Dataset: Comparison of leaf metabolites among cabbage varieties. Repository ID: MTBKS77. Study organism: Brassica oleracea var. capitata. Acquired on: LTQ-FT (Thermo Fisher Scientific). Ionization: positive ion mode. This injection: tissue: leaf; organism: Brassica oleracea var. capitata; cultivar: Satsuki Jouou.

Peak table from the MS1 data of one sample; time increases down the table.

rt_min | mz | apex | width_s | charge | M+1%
5.51 | 810.416 | 9.2e5 | 6 | 2 | 82
5.51 | 308.001 | 7.5e5 | 6 | 1 | 15
5.51 | 235.180 | 3.2e5 | 21 | - | -
5.51 | 311.995 | 1.9e5 | 6 | 1 | 19
5.51 | 810.375 | 1.3e5 | 6 | 2 | 79
5.51 | 378.036 | 1.1e5 | 9 | - | -
5.51 | 818.414 | 9.8e4 | 6 | 2 | 66
5.51 | 265.954 | 6.9e4 | 7 | - | -
5.71 | 609.281 | 3.8e6 | 7 | 1 | 29
5.71 | 810.417 | 1.8e6 | 7 | 2 | 85
5.71 | 308.001 | 1.5e6 | 12 | 1 | 1
5.71 | 1101.700 | 5.3e5 | 9 | 1 | 64
5.71 | 540.613 | 2.6e5 | 7 | 3 | 66
5.71 | 810.375 | 2.2e5 | 9 | 2 | 81
5.71 | 376.038 | 2.2e5 | 9 | 1 | 16
5.71 | 309.004 | 1.9e5 | 7 | - | -
5.71 | 818.415 | 1.7e5 | 7 | 2 | 78
5.71 | 265.954 | 1.3e5 | 7 | - | -
5.71 | 267.951 | 1.3e5 | 7 | - | -
5.71 | 625.276 | 1.0e5 | 7 | 1 | 23
5.71 | 1360.764 | 9.3e4 | 7 | 2 | 122
5.71 | 236.184 | 8.9e4 | 13 | - | -
5.71 | 1217.557 | 7.3e4 | 21 | 1 | 78
5.71 | 1118.724 | 6.3e4 | 13 | 1 | 81
5.71 | 834.410 | 6.1e4 | 7 | 2 | 89
5.81 | 311.001 | 8.7e4 | 12 | - | -
5.91 | 309.004 | 6.5e4 | 6 | - | -
5.91 | 267.951 | 6.3e4 | 6 | - | -
6.15 | 378.040 | 7.5e5 | 11 | - | -
6.15 | 380.037 | 2.3e5 | 9 | - | -
6.15 | 378.036 | 1.2e5 | 14 | - | -
6.15 | 609.267 | 1.2e5 | 11 | - | -
6.15 | 376.040 | 1.1e5 | 6 | - | -
6.15 | 609.303 | 1.0e5 | 9 | - | -
6.26 | 325.117 | 3.1e5 | 10 | - | -
6.26 | 427.094 | 1.3e5 | 5 | - | -
6.26 | 556.167 | 7.4e4 | 10 | - | -
6.28 | 325.120 | 1.1e5 | 8 | - | -
6.31 | 1189.434 | 6.6e4 | 6 | - | -
6.34 | 494.153 | 2.5e5 | 15 | 1 | 19
6.38 | 276.119 | 5.0e5 | 9 | - | -
6.38 | 618.235 | 3.8e5 | 9 | - | -
6.38 | 276.117 | 1.0e5 | 9 | - | -
6.38 | 1065.311 | 8.4e4 | 18 | - | -
6.38 | 276.114 | 7.9e4 | 9 | - | -
6.38 | 836.269 | 6.7e4 | 7 | - | -
6.40 | 458.181 | 1.6e5 | 9 | - | -
6.40 | 231.134 | 7.9e4 | 7 | - | -
6.40 | 620.239 | 6.9e4 | 7 | - | -
6.43 | 458.186 | 1.0e6 | 7 | - | -
6.43 | 458.173 | 1.5e5 | 7 | 1 | 23
6.43 | 157.097 | 1.2e5 | 11 | - | -
6.43 | 800.303 | 1.2e5 | 7 | - | -
6.43 | 1142.418 | 8.4e4 | 7 | - | -
6.45 | 490.176 | 2.8e5 | 12 | 1 | 13
6.45 | 343.123 | 7.9e4 | 8 | - | -
6.50 | 235.180 | 1.3e5 | 20 | - | -
6.50 | 685.239 | 1.1e5 | 12 | - | -
6.50 | 489.192 | 9.4e4 | 12 | 1 | 22
6.52 | 381.079 | 3.6e5 | 21 | 1 | 15
6.52 | 702.266 | 3.5e5 | 17 | 1 | 23
6.52 | 264.071 | 3.3e5 | 12 | - | -
6.52 | 360.141 | 8.0e4 | 20 | 1 | 15
6.55 | 360.150 | 6.3e5 | 21 | 1 | 15
6.55 | 504.192 | 4.1e5 | 9 | 1 | 19
6.55 | 723.195 | 1.9e5 | 26 | - | -
6.55 | 1044.382 | 1.3e5 | 13 | 1 | 38
6.55 | 360.146 | 9.0e4 | 24 | - | -
6.55 | 623.213 | 8.0e4 | 8 | - | -
6.57 | 378.035 | 2.4e5 | 27 | 1 | 15
6.57 | 489.192 | 1.0e5 | 8 | 1 | 20
6.57 | 677.179 | 6.3e4 | 7 | - | -
6.60 | 381.079 | 3.1e5 | 13 | 1 | 18
6.66 | 522.202 | 2.0e5 | 8 | - | -
6.66 | 543.132 | 1.2e5 | 8 | 1 | 19
6.73 | 242.087 | 1.3e5 | 10 | - | -
6.76 | 609.280 | 3.7e5 | 21 | - | -
6.76 | 263.016 | 9.9e4 | 11 | - | -
6.76 | 810.916 | 9.5e4 | 18 | - | -
6.78 | 380.032 | 7.6e4 | 42 | - | -
6.81 | 441.061 | 7.2e4 | 6 | - | -
6.84 | 424.040 | 1.4e6 | 7 | - | -
6.84 | 441.066 | 6.6e5 | 10 | - | -
6.84 | 461.996 | 1.9e5 | 10 | - | -
6.88 | 541.118 | 1.7e6 | 7 | - | -
6.91 | 249.127 | 1.1e6 | 6 | - | -
6.91 | 308.091 | 4.8e5 | 9 | - | -
6.91 | 159.113 | 4.8e5 | 8 | - | -
6.91 | 477.120 | 4.7e5 | 6 | - | -
6.91 | 249.125 | 2.8e5 | 6 | - | -
6.91 | 249.122 | 1.7e5 | 6 | - | -
6.91 | 308.088 | 1.4e5 | 6 | - | -
6.91 | 263.088 | 1.1e5 | 6 | - | -
6.91 | 159.111 | 1.1e5 | 6 | - | -
6.91 | 159.112 | 1.0e5 | 9 | - | -
6.91 | 308.085 | 6.8e4 | 9 | - | -
6.98 | 366.285 | 7.8e4 | 8 | - | -
6.98 | 460.202 | 7.5e4 | 8 | - | -
7.14 | 235.180 | 1.6e5 | 21 | - | -
7.31 | 235.180 | 1.6e5 | 14 | - | -
7.51 | 360.150 | 7.1e4 | 61 | - | -
7.54 | 235.180 | 1.6e5 | 170 | - | -
7.54 | 380.032 | 9.4e4 | 172 | - | -
8.00 | 210.061 | 1.2e5 | 32 | 1 | 7
9.85 | 380.033 | 6.7e4 | 16 | 1 | 23
10.05 | 308.091 | 1.0e6 | 7 | - | -
10.05 | 308.088 | 2.2e5 | 7 | - | -
10.05 | 455.082 | 1.5e5 | 7 | - | -
10.07 | 377.068 | 2.9e5 | 8 | - | -
10.07 | 280.085 | 1.2e5 | 6 | - | -
10.20 | 437.972 | 6.3e4 | 18 | - | -
10.23 | 210.061 | 2.5e5 | 17 | 1 | 7
10.23 | 402.087 | 1.2e5 | 12 | 1 | 17
10.28 | 438.980 | 6.2e4 | 10 | - | -
10.38 | 210.061 | 1.1e5 | 14 | - | -
10.48 | 235.180 | 1.3e5 | 14 | - | -
10.71 | 235.180 | 1.4e5 | 21 | 1 | 21
10.82 | 259.092 | 8.0e4 | 11 | - | -
10.85 | 1119.724 | 6.4e4 | 299 | - | -
10.88 | 235.180 | 1.4e5 | 43 | 1 | 20
11.26 | 307.083 | 1.5e5 | 15 | 2 | 21
11.26 | 613.159 | 7.4e4 | 17 | 1 | 19
12.01 | 173.128 | 2.2e5 | 13 | 1 | 17
12.04 | 173.128 | 7.2e4 | 10 | - | -
12.09 | 173.128 | 5.9e5 | 9 | 1 | 7
12.09 | 173.126 | 1.4e5 | 9 | - | -
12.09 | 173.129 | 9.0e4 | 11 | - | -
12.09 | 132.102 | 9.0e4 | 8 | - | -
12.16 | 263.142 | 4.4e5 | 14 | 1 | 13
12.16 | 263.140 | 1.1e5 | 12 | - | -
12.16 | 263.138 | 7.5e4 | 12 | - | -
12.22 | 313.121 | 1.8e5 | 6 | - | -
12.22 | 182.081 | 1.7e5 | 6 | 1 | 10
12.22 | 223.108 | 1.1e5 | 8 | - | -
12.52 | 173.128 | 4.5e5 | 9 | 1 | 11
12.52 | 384.222 | 1.9e5 | 11 | - | -
12.52 | 173.126 | 1.0e5 | 11 | - | -
12.55 | 609.256 | 7.1e4 | 422 | 1 | 32
12.55 | 173.129 | 6.6e4 | 9 | - | -
12.78 | 270.154 | 9.1e4 | 8 | - | -
12.83 | 235.180 | 1.7e5 | 55 | - | -
12.83 | 323.069 | 1.0e5 | 6 | - | -
12.98 | 798.287 | 7.1e4 | 9 | - | -
12.98 | 781.260 | 6.1e4 | 9 | - | -
13.13 | 391.084 | 1.2e5 | 12 | - | -
13.13 | 294.100 | 6.2e4 | 10 | - | -
13.63 | 235.180 | 1.8e5 | 67 | - | -
13.72 | 325.139 | 1.2e6 | 8 | 1 | 12
13.72 | 325.136 | 2.2e5 | 8 | 1 | 12
14.13 | 235.180 | 1.7e5 | 9 | - | -
14.53 | 235.180 | 1.9e5 | 20 | 1 | 19
14.55 | 482.089 | 7.2e4 | 18 | - | -
14.55 | 385.106 | 6.1e4 | 16 | 1 | 31
14.61 | 311.142 | 2.3e5 | 9 | 1 | 18
14.61 | 630.141 | 1.0e5 | 19 | 1 | 22
14.65 | 166.086 | 5.2e5 | 12 | 1 | 9
14.68 | 207.113 | 7.4e5 | 9 | 1 | 12
14.68 | 166.086 | 5.5e5 | 8 | 1 | 8
14.68 | 207.110 | 1.3e5 | 12 | 1 | 13
14.68 | 166.084 | 9.8e4 | 12 | - | -
14.68 | 166.084 | 9.3e4 | 8 | - | -
14.73 | 207.113 | 4.0e5 | 8 | 1 | 22
14.81 | 471.103 | 2.8e5 | 9 | 1 | 18
14.81 | 235.180 | 1.9e5 | 17 | - | -
14.83 | 482.089 | 2.1e5 | 11 | 1 | 14
14.83 | 385.106 | 1.5e5 | 8 | - | -
14.92 | 429.132 | 1.5e5 | 10 | 1 | 22
15.06 | 1119.724 | 8.3e4 | 111 | - | -
15.09 | 235.180 | 2.1e5 | 20 | - | -
15.12 | 220.118 | 6.1e4 | 9 | - | -
15.22 | 354.078 | 6.2e5 | 11 | 1 | 13
15.22 | 354.075 | 1.1e5 | 13 | - | -
15.22 | 354.070 | 9.8e4 | 11 | 1 | 13
15.30 | 235.180 | 2.3e5 | 30 | - | -
15.47 | 472.217 | 2.2e5 | 10 | 1 | 18
15.50 | 1118.721 | 1.2e5 | 113 | - | -
15.60 | 810.414 | 1.9e5 | 407 | - | -
15.71 | 235.180 | 2.2e5 | 16 | 1 | 22
15.74 | 485.119 | 9.0e4 | 11 | - | -
15.74 | 811.418 | 7.9e4 | 302 | - | -
16.29 | 235.180 | 2.4e5 | 25 | - | -
16.40 | 797.139 | 9.4e4 | 6 | - | -
16.40 | 796.888 | 8.7e4 | 6 | - | -
16.44 | 448.192 | 6.9e4 | 7 | 1 | 44
16.49 | 448.193 | 1.1e5 | 7 | 1 | 27
16.59 | 355.102 | 1.2e6 | 12 | 1 | 2
16.59 | 355.099 | 1.9e5 | 12 | 1 | 18
16.59 | 355.094 | 1.5e5 | 12 | 1 | 14
16.62 | 378.035 | 3.7e5 | 624 | - | -
16.62 | 356.105 | 2.2e5 | 11 | 1 | 9
16.62 | 726.224 | 1.4e5 | 11 | 1 | 32
16.62 | 372.129 | 6.2e4 | 14 | 1 | 17
16.87 | 235.180 | 2.4e5 | 44 | 1 | 7
16.91 | 810.916 | 1.7e5 | 406 | - | -
16.97 | 354.191 | 8.7e4 | 8 | 1 | 20
17.04 | 483.120 | 1.1e5 | 8 | - | -
17.07 | 205.097 | 3.8e5 | 11 | 1 | 14
17.10 | 205.097 | 4.7e5 | 7 | 1 | 11
17.10 | 857.248 | 2.3e5 | 7 | 1 | 35
17.10 | 246.124 | 2.2e5 | 11 | 1 | 13
